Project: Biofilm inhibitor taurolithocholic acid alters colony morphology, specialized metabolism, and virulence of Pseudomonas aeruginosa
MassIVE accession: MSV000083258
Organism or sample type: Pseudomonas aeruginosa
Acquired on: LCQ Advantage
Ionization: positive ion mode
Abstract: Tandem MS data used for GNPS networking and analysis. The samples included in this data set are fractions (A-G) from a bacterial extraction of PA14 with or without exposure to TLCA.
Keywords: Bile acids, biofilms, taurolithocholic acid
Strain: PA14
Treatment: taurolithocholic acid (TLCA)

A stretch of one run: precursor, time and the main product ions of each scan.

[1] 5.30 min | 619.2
200.8  406
216.2  200
217.0  175
226.0  1401
228.6  142
237.4  121
244.0  2932
244.8  996
328.0  484
331.0  130
341.0  151
342.0  130
356.1  207
357.9  2146
361.8  245
373.1  1221
376.1  7323
391.1  5703
392.2  220
429.3  137
472.9  507
488.1  2048
490.2  151
491.1  662
506.4  138
532.0  207
536.1  176
552.7  169
555.3  192
557.0  227
571.2  259
584.3  162
586.9  169
589.1  1138
600.0  457
601.2  9999

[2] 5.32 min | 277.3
83.7  518
85.2  203
85.8  191
100.8  456
101.8  312
128.7  734
129.9  1078
144.4  622
146.9  1003
147.9  248
150.2  141
189.9  1340
197.5  573
203.7  2712
210.8  2946
212.4  1987
214.0  263
220.4  265
226.1  673
227.0  660
227.8  385
240.8  226
243.9  2697
244.6  855
245.4  1916
246.6  340
248.8  285
254.1  9999
254.9  1004
256.0  228
258.9  1448
260.0  1203
267.3  249
268.4  4580
269.0  1080
277.0  778

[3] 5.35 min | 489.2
146.9  1410
182.9  311
210.1  316
210.9  1235
214.0  229
216.9  890
218.1  170
225.8  568
226.9  296
244.0  8695
244.9  8339
246.0  263
260.8  1534
261.8  270
278.9  2407
293.0  263
341.0  9999
342.0  3938
343.0  302
345.6  130
358.0  240
359.4  293
373.9  6967
375.2  214
375.9  2091
392.1  615
400.1  125
402.0  298
424.8  503
441.7  141
443.1  259
459.8  134
461.1  120
462.2  359
470.1  837
471.0  358

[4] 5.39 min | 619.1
175.1  129
181.1  146
208.8  252
225.9  1638
227.0  180
243.9  2727
244.7  437
309.7  177
327.9  662
342.1  122
355.1  348
358.0  1487
373.1  1478
375.3  939
376.1  5854
391.0  7114
391.9  158
400.7  157
403.9  130
419.0  224
422.9  121
469.9  357
473.2  548
483.2  134
488.0  1323
491.1  763
503.0  246
506.2  348
512.7  153
539.0  124
555.1  207
571.9  146
589.3  1081
600.4  187
601.2  9999
611.1  137

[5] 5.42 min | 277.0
83.9  768
85.9  809
101.6  159
129.9  1553
146.9  796
163.1  158
189.4  323
190.0  471
196.9  235
203.8  886
210.6  1382
212.5  1326
220.9  186
226.9  789
231.4  185
240.7  934
244.0  3864
245.4  1367
248.9  128
254.0  6318
257.6  272
258.8  9999
259.8  1507
261.6  230
262.8  238
267.3  237
268.4  3803
269.1  579
269.9  251
277.0  752

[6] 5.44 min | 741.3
229.3  183
230.0  269
251.9  197
267.7  472
312.1  277
337.0  906
343.1  150
365.0  1215
370.3  215
387.0  258
398.5  282
414.7  141
422.9  258
425.0  546
439.0  711
451.9  154
454.9  144
467.0  649
484.1  2759
494.2  406
497.1  1041
512.1  9999
514.2  162
531.2  380
576.9  585
594.2  1424
609.4  201
620.5  146
621.8  176
627.1  926
658.2  170
706.2  226
708.3  205
714.2  245
723.5  1341
724.3  4397

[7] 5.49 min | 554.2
194.9  138
210.8  861
211.9  716
227.0  145
228.9  400
238.8  122
244.0  9999
245.0  751
266.2  236
266.9  181
283.6  213
307.0  176
307.9  152
308.9  544
310.0  370
325.1  6157
326.0  2110
327.0  270
342.3  260
343.0  7358
343.9  943
353.7  116
380.1  111
393.2  108
407.0  819
408.0  112
421.9  527
424.1  104
440.1  3664
441.1  560
507.0  138
518.1  144
535.0  507
536.1  1838
537.2  236

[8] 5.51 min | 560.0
168.8  354
216.9  631
227.0  136
244.9  5341
246.9  127
298.0  449
315.2  118
316.0  2771
330.0  135
342.2  106
372.0  177
373.9  315
385.0  261
392.0  9999
413.0  637
432.3  212
439.1  191
447.1  114
489.0  1053
491.0  101
522.5  125
540.8  168
542.0  1151
543.4  105

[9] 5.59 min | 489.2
146.9  602
183.0  211
210.8  2422
214.8  136
216.8  367
217.8  146
226.0  193
227.0  211
232.8  130
243.4  157
244.0  8061
244.9  3154
245.9  193
260.1  311
260.8  1449
262.0  385
278.9  4567
288.8  118
304.6  114
341.0  5546
342.1  2539
346.0  320
373.9  9999
375.9  2345
391.9  336
452.9  135
470.1  774
471.0  493

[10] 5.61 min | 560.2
168.6  167
216.9  416
244.2  407
245.0  4919
288.0  327
298.0  142
316.0  2636
341.6  262
343.9  109
349.8  109
358.2  121
374.0  256
382.2  132
384.9  176
391.4  400
392.0  9999
401.9  138
413.0  608
443.2  133
471.1  128
473.3  143
485.1  161
489.0  496
489.9  215
524.2  141
532.9  131
541.5  204
542.2  576

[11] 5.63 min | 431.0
140.7  159
168.9  1452
216.7  136
226.0  193
244.9  727
262.9  4309
266.3  177
271.0  273
275.0  104
282.8  126
287.8  638
314.1  193
315.0  138
315.9  9999
333.8  121
344.0  159
359.8  779
374.6  126
412.0  284
413.1  309
414.0  276
425.1  230

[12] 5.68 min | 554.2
166.8  160
194.8  199
210.9  995
211.9  1110
227.0  178
229.0  380
239.0  214
244.0  4826
245.1  436
265.9  169
266.9  919
268.0  225
283.8  219
307.1  581
308.1  739
308.9  1077
310.1  319
324.4  236
325.0  7958
325.9  4001
327.0  749
342.3  320
343.0  9999
344.0  1148
404.9  738
407.3  420
422.0  852
423.0  383
426.6  139
439.2  263
440.0  5048
441.0  1104
518.0  402
535.2  1651
536.2  1143
537.1  148

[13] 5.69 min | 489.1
146.9  581
183.0  104
208.9  234
210.8  1655
217.0  331
217.9  154
220.2  114
226.9  330
233.0  206
244.0  4248
244.9  2800
245.7  132
254.6  160
256.1  114
259.9  144
260.9  1627
262.0  379
276.7  296
278.9  3469
288.8  109
295.8  171
326.1  329
334.9  107
341.0  4572
342.1  1456
345.7  863
373.9  9999
375.3  191
376.0  1855
392.1  129
424.0  152
449.4  102
470.0  106
471.0  356
472.0  328
489.2  146

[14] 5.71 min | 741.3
229.9  422
257.1  140
267.8  168
284.9  242
336.9  1039
353.9  191
357.8  125
365.0  1824
369.9  166
383.3  185
387.3  186
398.9  169
424.9  399
439.2  215
440.0  173
448.8  118
466.2  354
467.1  782
480.0  342
484.1  4189
494.1  604
497.1  354
512.1  9999
531.0  167
559.2  394
577.1  169
594.2  1532
604.5  233
609.2  477
627.2  370
654.1  133
678.1  189
706.1  296
707.0  131
723.3  1188
724.3  5424

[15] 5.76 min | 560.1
168.6  165
199.2  156
216.9  358
244.8  3278
298.0  191
305.7  103
315.9  2590
316.6  152
332.2  161
373.9  192
385.1  131
392.0  9999
413.0  319
431.2  134
489.1  634
516.0  108
529.8  102
542.1  956

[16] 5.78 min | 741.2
230.0  701
239.8  217
256.7  185
268.0  270
284.9  310
312.9  183
337.0  626
358.2  174
364.5  156
365.1  1720
371.1  176
414.9  415
425.0  270
439.2  379
467.0  785
480.1  278
484.1  2951
494.1  778
496.4  178
497.1  578
511.5  542
512.2  9999
558.8  127
565.1  148
571.5  213
577.3  547
591.1  125
594.2  1499
609.2  688
627.2  716
652.3  127
654.4  159
696.3  188
706.1  348
723.3  926
724.2  6371

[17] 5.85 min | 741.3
229.9  617
257.0  195
268.0  154
284.9  115
337.0  922
342.0  116
357.9  219
364.2  184
365.1  1852
370.0  315
371.2  136
387.4  167
424.9  307
439.0  608
439.8  191
466.4  211
467.2  1239
480.1  219
484.1  3315
494.1  500
497.0  558
512.1  9999
531.0  199
559.1  155
577.0  293
581.2  127
594.2  992
609.2  700
626.2  220
627.2  286
642.0  104
654.0  111
696.1  142
706.2  638
723.2  814
724.2  6069

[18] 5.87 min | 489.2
146.9  200
182.7  298
210.8  2998
216.8  279
217.7  106
226.9  525
232.7  232
244.0  2944
244.9  2832
245.8  120
260.9  1924
261.9  343
278.9  5024
280.2  108
304.9  276
315.9  226
318.0  138
319.9  165
320.8  115
325.8  503
341.0  3955
342.1  1720
342.9  124
346.0  602
373.3  177
374.0  9999
375.9  3139
385.9  173
392.1  599
394.0  123
431.2  138
457.1  153
461.0  161
470.0  774
471.1  629
479.2  185

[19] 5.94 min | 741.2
229.2  124
230.0  373
251.9  104
268.0  191
285.0  255
313.3  107
337.0  985
358.0  133
365.0  1867
369.9  183
371.0  149
387.1  117
424.9  439
439.2  451
440.0  118
467.0  671
479.9  117
484.1  3015
494.2  471
496.2  149
497.0  513
512.1  9999
531.0  106
559.0  237
577.1  279
581.2  125
594.1  1153
609.0  557
627.0  278
652.3  165
654.0  110
678.3  186
688.2  169
706.2  655
723.2  581
724.2  5795

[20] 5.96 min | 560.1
168.7  253
216.7  204
244.0  138
244.9  3247
287.9  170
298.1  103
315.9  1680
316.8  144
374.1  298
392.0  9999
412.8  285
444.9  130
472.9  119
488.9  369
541.9  701
542.9  139
560.0  150

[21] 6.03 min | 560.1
168.7  307
217.0  282
242.8  104
244.2  184
244.9  5244
246.7  110
287.8  231
298.2  239
299.1  226
315.9  2243
330.5  182
357.0  113
373.9  161
384.7  170
392.0  9999
394.9  109
413.1  584
424.1  134
434.6  103
443.1  113
444.2  148
489.0  345
494.3  107
513.0  112
514.0  114
522.3  167
524.1  130
527.8  111
542.1  872
553.3  104
560.0  137

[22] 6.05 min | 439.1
182.9  551
209.9  157
210.8  6308
227.0  278
229.0  1642
256.7  146
295.7  322
308.0  483
323.2  243
324.0  9569
326.0  9999
342.0  440
352.3  149
391.0  122
393.3  110
412.0  115
421.1  395

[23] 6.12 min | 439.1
126.2  104
182.8  728
209.8  242
210.8  6362
228.9  2248
279.9  106
295.9  338
307.9  175
316.4  139
323.2  351
323.9  9999
326.0  8373
342.1  597
421.1  269

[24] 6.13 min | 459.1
165.9  108
168.8  550
196.2  260
196.8  2304
233.0  104
263.0  1655
294.0  149
359.4  228
360.1  9999
362.1  119
441.2  110

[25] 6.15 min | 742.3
230.0  591
244.0  100
268.2  310
337.0  476
357.6  101
365.0  1213
366.0  456
367.7  108
415.5  131
424.9  182
440.2  336
466.2  213
467.0  528
468.1  489
480.1  248
484.2  2593
485.2  956
494.1  273
495.8  116
497.1  751
512.1  9999
513.1  3178
582.2  164
594.2  887
595.1  448
609.2  474
627.2  795
628.1  126
706.1  646
723.3  365
724.2  9291
725.3  2170

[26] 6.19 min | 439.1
125.7  181
167.1  213
182.7  702
209.5  122
210.8  6640
228.9  1345
255.2  189
295.9  344
307.7  287
323.2  648
324.0  9999
324.9  147
326.0  9276
342.1  323
348.0  206
393.0  268
421.1  282
436.6  166

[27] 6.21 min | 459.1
168.9  420
196.1  114
196.8  2478
215.2  133
263.0  1859
294.0  456
360.1  9999
413.1  140
441.0  188

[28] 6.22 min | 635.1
210.8  131
216.8  148
295.7  669
314.0  3808
373.1  104
390.9  357
392.0  117
408.9  266
418.9  468
427.0  2074
488.1  726
526.2  143
538.2  166
573.4  168
592.2  275
599.1  246
615.5  224
617.1  9999
629.0  102

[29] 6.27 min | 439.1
182.8  895
209.9  154
210.8  6957
226.7  161
228.9  2566
255.0  112
279.1  162
295.9  489
308.0  306
323.3  391
324.0  9999
325.1  116
326.0  9701
421.0  120
438.9  104

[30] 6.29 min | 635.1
210.4  164
217.0  162
296.1  695
313.9  4433
390.9  293
409.0  355
419.0  782
427.0  3640
488.1  517
494.4  110
544.8  160
571.2  180
573.1  128
577.1  119
590.8  166
599.0  591
617.1  9999
